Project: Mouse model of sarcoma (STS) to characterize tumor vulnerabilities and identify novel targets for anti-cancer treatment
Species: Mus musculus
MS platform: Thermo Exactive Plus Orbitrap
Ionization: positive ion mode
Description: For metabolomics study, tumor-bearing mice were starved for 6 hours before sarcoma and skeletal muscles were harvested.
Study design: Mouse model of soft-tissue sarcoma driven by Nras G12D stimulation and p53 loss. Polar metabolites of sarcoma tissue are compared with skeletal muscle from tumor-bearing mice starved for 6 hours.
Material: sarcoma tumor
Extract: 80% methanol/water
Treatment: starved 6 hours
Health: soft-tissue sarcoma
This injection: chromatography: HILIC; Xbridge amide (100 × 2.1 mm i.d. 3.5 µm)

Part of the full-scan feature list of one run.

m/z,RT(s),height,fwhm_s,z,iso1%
227.103,217,2.0e4,15,-,-
233.150,219,4.6e5,13,1,11
130.050,219,3.7e5,13,1,5
177.040,219,1.2e5,10,-,-
351.056,219,1.1e5,11,1,18
174.040,219,9.9e4,10,-,-
84.045,219,9.5e4,22,-,-
231.080,219,6.7e4,14,-,-
95.013,219,6.7e4,13,-,-
368.083,219,5.4e4,10,-,-
294.145,219,5.0e4,14,-,-
221.096,219,4.2e4,13,-,-
251.106,219,3.7e4,14,-,-
153.041,219,3.6e4,10,-,-
215.139,219,3.1e4,13,-,-
141.018,219,3.1e4,13,-,-
139.055,219,3.0e4,5,-,-
206.103,219,2.7e4,15,-,-
156.029,219,2.7e4,13,-,-
139.045,219,2.6e4,19,-,-
129.018,219,2.5e4,14,-,-
199.022,219,2.5e4,8,-,-
201.087,219,2.4e4,15,-,-
172.133,219,2.2e4,15,-,-
120.066,219,2.2e4,9,-,-
205.082,219,2.1e4,8,-,-
166.098,219,2.1e4,89,-,-
189.087,220,1.2e5,13,-,-
129.066,220,2.0e4,37,-,-
203.139,221,3.6e5,11,1,8
132.077,221,8.9e4,68,-,-
89.618,221,4.9e4,10,-,-
283.129,221,3.6e4,17,-,-
263.139,221,3.6e4,15,-,-
111.067,221,3.1e4,57,-,-
172.061,221,2.8e4,14,-,-
113.071,221,2.1e4,37,-,-
358.259,222,8.2e4,10,1,22
206.048,222,6.3e4,24,-,-
289.049,222,3.3e4,18,-,-
285.204,222,2.4e4,73,-,-
295.096,222,2.3e4,15,-,-
689.560,224,4.5e5,19,1,41
227.070,224,1.0e5,14,-,-
112.896,224,8.6e4,21,-,-
202.155,224,5.6e4,22,-,-
84.061,224,5.3e4,6,-,-
89.730,224,4.0e4,6,-,-
86.839,224,3.9e4,13,-,-
306.049,224,3.2e4,17,-,-
264.102,224,2.7e4,11,-,-
146.981,224,2.7e4,40,-,-
114.893,224,2.5e4,32,-,-
133.061,224,2.2e4,18,-,-
384.290,225,2.8e5,8,1,28
704.524,225,2.3e5,24,1,39
339.232,225,1.3e5,8,1,23
86.728,225,1.1e5,18,-,-
78.286,225,4.0e4,6,-,-
92.283,225,3.4e4,8,-,-
669.333,225,3.2e4,78,-,-
746.512,225,2.2e4,27,1,54
792.554,226,2.9e5,28,1,48
856.585,226,1.0e5,32,1,50
463.426,226,7.6e4,33,1,32
540.030,226,5.0e4,33,1,29
81.170,226,5.0e4,11,-,-
237.124,226,4.8e4,13,-,-
738.507,226,4.7e4,31,1,70
742.538,226,3.7e4,44,-,-
210.115,226,2.2e4,11,-,-
302.197,228,1.6e5,17,1,18
154.061,228,6.1e4,19,-,-
405.525,228,4.3e4,23,-,-
246.145,228,3.2e4,15,-,-
219.134,229,3.5e5,15,1,8
114.066,230,4.4e5,53,-,-
138.043,230,1.8e5,5,-,-
216.196,230,7.5e4,13,-,-
286.202,230,6.5e4,18,-,-
84.172,230,4.1e4,13,-,-
540.698,230,3.0e4,37,3,49
151.062,230,2.9e4,21,-,-
237.091,230,2.2e4,18,-,-
192.160,231,3.2e5,21,1,10
719.570,231,1.1e5,24,1,48
78.173,231,9.0e4,10,-,-
97.029,231,5.0e4,18,-,-
212.103,231,3.6e4,19,-,-
154.098,231,3.5e4,22,-,-
300.121,231,3.3e4,19,-,-
128.107,231,2.7e4,23,-,-
405.775,231,2.5e4,40,-,-
158.097,231,2.4e4,116,-,-
772.527,233,8.9e4,32,-,-
286.104,233,3.1e4,19,-,-
78.286,234,1.9e5,16,-,-
540.364,234,5.3e4,37,-,-
110.035,234,3.5e4,19,-,-
163.133,234,2.5e4,118,-,-
193.131,235,2.3e5,46,1,11
375.215,235,1.5e5,76,-,-
159.028,235,1.5e5,18,-,-
137.040,235,1.4e5,17,-,-
429.240,235,1.3e5,62,1,29
221.163,235,1.2e5,41,1,11
359.241,235,9.2e4,28,1,17
209.105,235,9.2e4,14,-,-
144.982,235,7.8e4,22,-,-
237.137,235,6.9e4,22,-,-
86.951,235,6.5e4,6,-,-
473.252,235,6.3e4,32,-,-
351.100,235,6.2e4,37,-,-
137.038,235,5.7e4,17,-,-
413.266,235,5.1e4,35,-,-
185.115,235,5.0e4,44,-,-
156.042,235,4.7e4,87,-,-
726.562,235,4.6e4,25,-,-
81.170,235,4.5e4,16,-,-
251.126,235,4.5e4,74,-,-
200.184,235,4.2e4,110,-,-
137.036,235,3.8e4,9,-,-
814.575,235,3.4e4,30,1,53
182.104,235,3.2e4,14,-,-
345.204,235,3.2e4,77,-,-
137.057,235,2.9e4,12,-,-
714.509,235,2.9e4,31,1,46
317.050,235,2.8e4,8,-,-
139.915,235,2.8e4,17,-,-
260.928,235,2.7e4,26,-,-
218.944,235,2.7e4,35,-,-
267.100,235,2.7e4,26,-,-
335.126,235,2.6e4,39,-,-
78.397,235,2.6e4,16,-,-
215.125,235,2.6e4,27,-,-
137.034,235,2.5e4,16,-,-
437.303,235,2.5e4,23,-,-
198.043,235,2.3e4,18,-,-
809.539,235,2.2e4,22,-,-
116.107,235,2.0e4,28,-,-
773.531,237,4.8e4,31,1,33
189.124,237,3.4e4,35,-,-
390.358,237,2.2e4,9,-,-
138.043,238,3.1e5,14,-,-
818.569,238,1.4e5,31,1,60
288.290,238,9.9e4,10,1,15
703.523,238,4.4e4,13,-,-
87.063,238,3.3e4,8,-,-
80.948,238,2.4e4,18,-,-
273.084,239,6.2e4,16,-,-
703.511,239,5.7e4,23,-,-
119.035,239,4.7e4,17,-,-
301.178,239,3.0e4,52,-,-
376.218,239,2.5e4,36,-,-
157.084,239,2.3e4,48,-,-
316.321,239,2.3e4,16,-,-
113.035,240,3.1e5,6,-,-
137.051,240,1.3e5,18,-,-
419.775,240,5.0e4,8,2,50
184.065,240,4.4e4,25,-,-
274.274,242,6.8e4,13,1,17
469.343,242,2.6e4,8,-,-
137.027,242,2.3e4,14,-,-
78.174,243,4.8e5,22,-,-
86.951,243,1.6e5,8,-,-
404.306,243,1.2e5,8,1,24
725.558,243,8.6e4,26,-,-
114.062,243,8.5e4,9,-,-
741.528,243,7.1e4,25,-,-
84.059,243,4.2e4,23,-,-
707.590,243,3.3e4,35,-,-
137.054,243,2.8e4,13,-,-
175.893,243,2.5e4,25,-,-
235.175,243,2.4e4,12,-,-
250.105,244,1.5e5,12,1,10
245.077,244,5.7e4,17,-,-
89.841,244,3.3e4,16,-,-
114.059,244,2.3e4,18,-,-
137.059,244,2.2e4,8,-,-
113.035,246,4.7e5,10,1,5
123.055,246,2.5e5,25,-,-
78.286,246,1.7e5,17,-,-
79.021,246,1.1e5,82,-,-
137.052,246,8.2e4,21,-,-
703.639,246,6.8e4,25,1,36
274.202,246,3.5e4,18,-,-
740.559,246,3.3e4,19,1,49
78.397,246,2.6e4,8,-,-
703.657,246,2.4e4,30,-,-
256.264,246,2.4e4,79,-,-
462.147,246,2.2e4,23,-,-
114.074,246,2.0e4,20,-,-
282.279,247,3.3e5,12,1,20
86.951,247,2.1e5,10,-,-
84.061,247,1.9e5,23,-,-
718.538,247,1.0e5,29,-,-
769.557,247,9.6e4,29,-,-
869.614,247,7.1e4,17,1,49
298.274,247,6.8e4,12,1,25
84.172,247,6.5e4,21,-,-
280.264,247,3.8e4,9,-,-
882.602,247,2.7e4,16,1,57
115.063,248,2.1e5,12,-,-
74.097,248,1.7e5,14,-,-
405.274,248,4.1e4,36,-,-
893.611,248,2.3e4,14,1,55
213.054,248,2.2e4,37,-,-
729.591,249,2.4e5,26,1,49
191.085,249,5.5e4,17,-,-
816.591,249,5.4e4,29,1,52
764.558,249,5.4e4,38,1,54
286.274,249,4.5e4,10,-,-
438.337,249,3.4e4,6,-,-
374.579,249,3.4e4,10,-,-
268.264,249,3.1e4,9,-,-
840.551,249,2.9e4,17,1,48
700.572,249,2.7e4,18,-,-
231.145,249,2.3e4,22,-,-
339.232,249,2.2e4,6,-,-
692.522,249,2.1e4,23,-,-
768.554,251,2.1e5,31,-,-
312.196,251,1.2e5,9,1,26
112.051,251,8.9e4,43,-,-
895.630,251,7.5e4,16,1,43
719.541,251,5.5e4,29,-,-
371.168,251,4.5e4,18,-,-
807.493,251,3.2e4,9,-,-
138.055,251,2.4e4,25,-,-
561.364,251,2.2e4,8,-,-
136.048,252,1.1e5,21,-,-
114.071,252,5.8e4,22,-,-
152.022,252,3.4e4,27,-,-
329.230,252,2.9e4,14,-,-
114.080,252,2.4e4,16,-,-
363.273,252,2.4e4,33,-,-
114.054,252,2.4e4,20,-,-
391.304,252,2.3e4,13,-,-
437.165,252,2.1e4,18,-,-
219.175,253,1.3e5,10,1,13
264.232,253,9.7e4,7,-,-
226.082,253,4.0e4,22,-,-
269.101,253,3.6e4,20,-,-
114.070,255,1.4e5,18,1,10
114.063,255,1.2e5,13,-,-
184.170,255,5.7e4,12,-,-
278.186,255,4.6e4,8,-,-
114.075,255,2.1e4,14,-,-
89.617,256,2.3e5,14,-,-
332.243,256,1.5e5,14,1,18
114.073,256,3.4e4,18,-,-
258.109,256,3.0e4,18,-,-
92.509,256,2.5e4,9,-,-
153.041,257,3.1e5,18,-,-
130.086,257,3.0e5,16,-,-
386.259,257,4.8e4,8,1,34
633.395,259,4.1e4,8,1,53
282.191,259,2.6e4,7,-,-
166.073,261,2.6e5,17,1,7
356.280,261,3.9e4,8,-,-
288.192,261,2.9e4,20,-,-
794.569,263,2.1e5,36,1,50
822.601,263,3.0e4,33,1,50
716.561,263,2.3e4,30,-,-
776.232,263,2.2e4,33,1,72
573.397,264,4.3e4,5,1,44
429.254,264,3.6e4,5,-,-
154.044,264,2.9e4,27,-,-
859.607,264,2.8e4,38,-,-
205.119,264,2.0e4,27,-,-
88.076,265,4.6e5,35,-,-
744.555,265,3.0e5,34,1,45
123.055,265,2.2e5,11,-,-
466.322,265,1.7e5,5,1,39
89.728,265,1.7e5,26,-,-
89.841,265,1.2e5,23,-,-
807.634,265,1.1e5,30,-,-
807.650,265,9.8e4,35,-,-
279.159,265,7.7e4,252,-,-
201.641,265,5.7e4,36,-,-
722.513,265,4.1e4,34,-,-
92.620,265,2.1e4,5,-,-
306.291,267,5.2e5,7,1,21
206.154,267,1.1e5,11,-,-
304.300,267,1.1e5,7,1,22
334.311,267,5.6e4,7,-,-
460.275,267,5.0e4,5,-,-
611.410,267,4.1e4,7,-,-
717.589,267,3.8e4,30,1,55
412.321,268,2.2e5,7,1,29
571.380,268,1.7e5,7,1,40
439.192,268,8.0e4,7,1,22
381.327,268,7.1e4,7,1,28
440.307,268,2.6e4,7,-,-
181.033,268,2.3e4,13,-,-
332.331,269,1.2e5,13,1,30
159.051,269,9.2e4,13,-,-
337.243,269,8.0e4,5,-,-
807.493,269,5.4e4,23,-,-
807.673,269,4.0e4,34,-,-
201.892,269,2.9e4,36,-,-
116.046,269,2.9e4,15,-,-
764.523,271,5.4e5,33,1,47
88.076,271,4.6e5,7,-,-
111.055,271,2.3e5,136,1,5
828.551,271,2.1e5,31,1,53
844.525,271,1.4e5,20,1,49
79.021,271,1.2e5,82,-,-
141.999,271,7.3e4,35,-,-
170.093,271,6.9e4,34,-,-
247.093,271,5.9e4,24,-,-
435.167,271,4.9e4,19,-,-
115.050,271,4.2e4,20,-,-
278.233,271,3.9e4,7,-,-
89.731,271,3.1e4,7,-,-
391.304,271,2.8e4,15,-,-
152.057,271,2.7e4,19,-,-
142.086,271,2.4e4,30,-,-
431.295,271,2.2e4,31,-,-
437.165,271,2.1e4,20,-,-
400.275,272,2.8e5,5,1,26
438.291,272,2.5e5,5,1,33
388.275,272,1.1e5,5,1,28
126.066,272,9.9e4,26,-,-
146.981,272,2.4e4,15,-,-
452.307,272,2.3e4,7,-,-
806.630,273,2.1e5,26,-,-
806.601,273,1.9e5,30,-,-
806.646,273,1.7e5,34,-,-
770.569,273,1.5e5,36,-,-
791.540,273,1.2e5,35,-,-
377.114,273,7.6e4,15,1,16
369.233,273,7.5e4,7,-,-
336.568,273,6.2e4,10,3,58
504.349,273,5.6e4,10,2,89
92.509,273,5.5e4,32,-,-
858.602,273,5.0e4,38,-,-
385.358,273,4.1e4,10,-,-
87.174,273,2.7e4,16,-,-
92.620,273,2.7e4,11,-,-
111.067,273,2.3e4,47,-,-
521.657,273,2.2e4,10,-,-
362.759,275,1.5e5,7,2,43
309.211,275,5.6e4,6,-,-
89.619,275,5.5e4,26,-,-
84.285,275,3.3e4,8,-,-
383.248,275,2.7e4,7,-,-
254.259,276,1.7e5,6,-,-
412.275,276,1.5e5,8,1,29
326.378,276,5.4e4,15,1,23
247.058,277,1.6e5,56,-,-
87.063,277,1.6e5,18,-,-
771.574,277,7.3e4,36,1,29
199.633,277,6.7e4,6,-,-
114.128,277,4.9e4,18,-,-
444.301,277,3.9e4,6,-,-
181.053,277,3.1e4,28,-,-
87.061,277,3.0e4,14,-,-
81.506,277,2.5e4,12,-,-
160.133,279,8.7e4,20,-,-
283.195,279,8.0e4,7,-,-
298.194,279,5.6e4,6,-,-
595.381,279,3.1e4,7,-,-
84.396,279,2.7e4,13,-,-
330.228,279,2.5e4,18,-,-
402.291,279,2.1e4,7,-,-
238.228,280,6.7e4,7,-,-
293.202,280,3.8e4,6,-,-
114.066,282,5.1e5,9,-,-
706.538,282,5.0e5,44,1,40
296.212,282,2.5e5,6,1,18
790.537,282,2.3e5,38,-,-
344.212,282,1.1e5,7,1,25
302.306,282,5.9e4,11,1,23
344.316,282,4.8e4,9,-,-
97.040,282,4.8e4,107,-,-
167.092,282,3.1e4,30,-,-
360.326,282,2.6e4,47,-,-
92.620,282,2.5e4,10,-,-
268.239,286,3.9e5,7,1,16
284.331,286,5.4e4,16,-,-
820.526,286,5.0e4,59,-,-
359.241,286,5.0e4,7,-,-
157.134,286,4.7e4,14,-,-
233.201,286,3.5e4,6,-,-
218.943,286,2.6e4,46,-,-
230.150,286,2.5e4,31,-,-
426.254,286,2.2e4,7,-,-
267.186,286,2.1e4,4,-,-
362.759,288,2.0e5,7,2,45
212.212,288,1.1e5,7,1,17
242.175,288,8.1e4,7,3,34
298.115,288,4.0e4,27,-,-
670.467,288,3.8e4,38,1,46
430.961,288,3.5e4,28,-,-
158.191,288,3.2e4,6,-,-
420.301,288,3.1e4,6,-,-
225.209,288,2.7e4,7,-,-
374.327,288,2.2e4,7,-,-
86.950,289,1.9e5,23,-,-
81.394,289,1.6e5,14,-,-
